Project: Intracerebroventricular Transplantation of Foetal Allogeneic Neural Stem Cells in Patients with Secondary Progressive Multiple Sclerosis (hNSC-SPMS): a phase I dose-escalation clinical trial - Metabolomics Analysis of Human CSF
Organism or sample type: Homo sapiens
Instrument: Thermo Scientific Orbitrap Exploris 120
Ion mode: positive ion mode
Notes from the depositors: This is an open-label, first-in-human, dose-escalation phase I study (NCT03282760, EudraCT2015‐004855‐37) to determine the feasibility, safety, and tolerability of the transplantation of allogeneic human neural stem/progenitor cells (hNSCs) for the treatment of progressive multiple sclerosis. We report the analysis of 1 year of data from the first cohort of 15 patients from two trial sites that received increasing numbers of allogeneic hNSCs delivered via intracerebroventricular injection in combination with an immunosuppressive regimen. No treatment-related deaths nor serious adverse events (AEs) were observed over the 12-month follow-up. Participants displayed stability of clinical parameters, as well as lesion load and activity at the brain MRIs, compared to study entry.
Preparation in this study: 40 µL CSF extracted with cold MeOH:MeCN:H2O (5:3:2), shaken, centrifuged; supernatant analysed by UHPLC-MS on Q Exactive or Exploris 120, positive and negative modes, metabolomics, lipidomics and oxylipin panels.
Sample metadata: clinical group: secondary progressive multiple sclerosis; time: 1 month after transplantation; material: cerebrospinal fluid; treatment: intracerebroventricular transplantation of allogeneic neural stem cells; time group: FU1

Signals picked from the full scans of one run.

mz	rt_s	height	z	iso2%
213.142	111	5.5e5	-	-
385.220	111	4.1e5	-	-
308.978	111	2.9e5	-	-
269.172	111	2.3e5	-	-
111.522	111	1.9e5	-	-
325.222	111	7.9e5	-	-
281.196	111	7.3e5	-	-
342.249	111	7.1e5	-	-
146.060	111	6.5e5	-	-
111.519	111	3.8e5	-	-
94.045	111	2.9e5	-	-
229.105	111	2.6e5	-	-
156.991	111	1.4e5	-	-
253.216	111	1.1e5	-	-
192.976	111	1.1e5	-	-
169.086	111	9.1e4	-	-
386.275	112	9.9e5	-	-
369.248	112	5.6e5	-	-
273.131	112	2.7e5	-	-
345.227	112	1.8e5	-	-
405.238	112	1.5e5	-	-
132.102	112	8.7e4	-	-
430.301	112	9.1e5	-	-
474.327	112	7.6e5	-	-
479.283	112	6.8e5	-	-
118.086	112	6.6e5	-	-
317.157	112	4.0e5	-	-
361.183	112	3.9e5	-	-
413.275	112	3.3e5	-	-
343.211	112	2.4e5	-	-
99.014	112	2.4e5	-	-
301.162	112	2.2e5	-	-
257.168	112	1.7e5	-	-
359.316	112	1.3e5	-	-
77.999	112	1.1e5	-	-
330.163	112	9.7e4	-	-
103.508	112	8.3e4	-	-
465.127	112	8.2e4	-	-
371.101	112	6.8e5	1	-
523.309	112	4.8e5	-	-
518.354	112	4.8e5	-	-
463.131	112	3.9e5	-	-
567.335	112	3.5e5	-	-
562.380	112	3.1e5	-	-
405.209	112	2.9e5	-	-
345.188	112	2.7e5	-	-
84.044	112	2.5e5	-	-
457.301	112	2.4e5	-	-
301.116	112	2.1e5	-	-
100.076	112	2.0e5	-	-
190.979	112	1.7e5	-	-
400.254	112	1.4e5	-	-
110.060	112	1.1e5	-	-
356.228	112	9.4e4	-	-
169.122	112	8.2e4	-	-
271.227	113	2.8e5	1	-
449.236	113	2.0e5	-	-
321.131	113	1.6e5	-	-
444.280	113	1.6e5	-	-
389.215	113	1.5e5	-	-
332.288	113	1.4e5	-	-
102.055	113	1.4e5	-	-
488.307	113	1.4e5	-	-
195.993	113	1.3e5	-	-
93.504	113	1.1e5	-	-
99.012	113	8.8e4	-	-
149.117	113	5.8e5	-	-
90.008	113	1.6e5	-	-
209.129	113	1.0e5	-	-
273.097	113	9.6e4	-	-
102.034	113	4.1e5	-	-
194.115	113	1.5e5	-	-
269.211	113	1.4e5	-	-
170.096	113	1.3e5	-	-
297.242	113	1.2e5	-	-
197.128	113	9.1e4	-	-
172.133	113	8.8e4	-	-
113.017	113	1.4e5	-	-
317.194	114	9.8e5	1	-
215.125	114	5.4e5	-	-
295.212	114	3.5e5	-	-
199.094	114	2.6e5	-	-
560.132	114	1.3e5	-	-
464.130	114	1.2e5	-	-
281.172	114	1.1e5	-	-
265.105	114	9.1e4	-	-
488.343	114	1.0e6	1	-
400.291	114	1.0e6	1	-
537.325	114	8.4e5	1	-
532.369	114	8.1e5	1	-
339.238	114	6.1e5	-	-
383.264	114	5.7e5	1	-
576.396	114	5.6e5	1	-
273.167	114	4.8e5	-	-
356.264	114	4.7e5	-	-
427.290	114	4.3e5	-	-
471.317	114	3.8e5	-	-
515.343	114	2.7e5	-	-
559.369	114	1.8e5	-	-
251.185	114	1.4e5	-	-
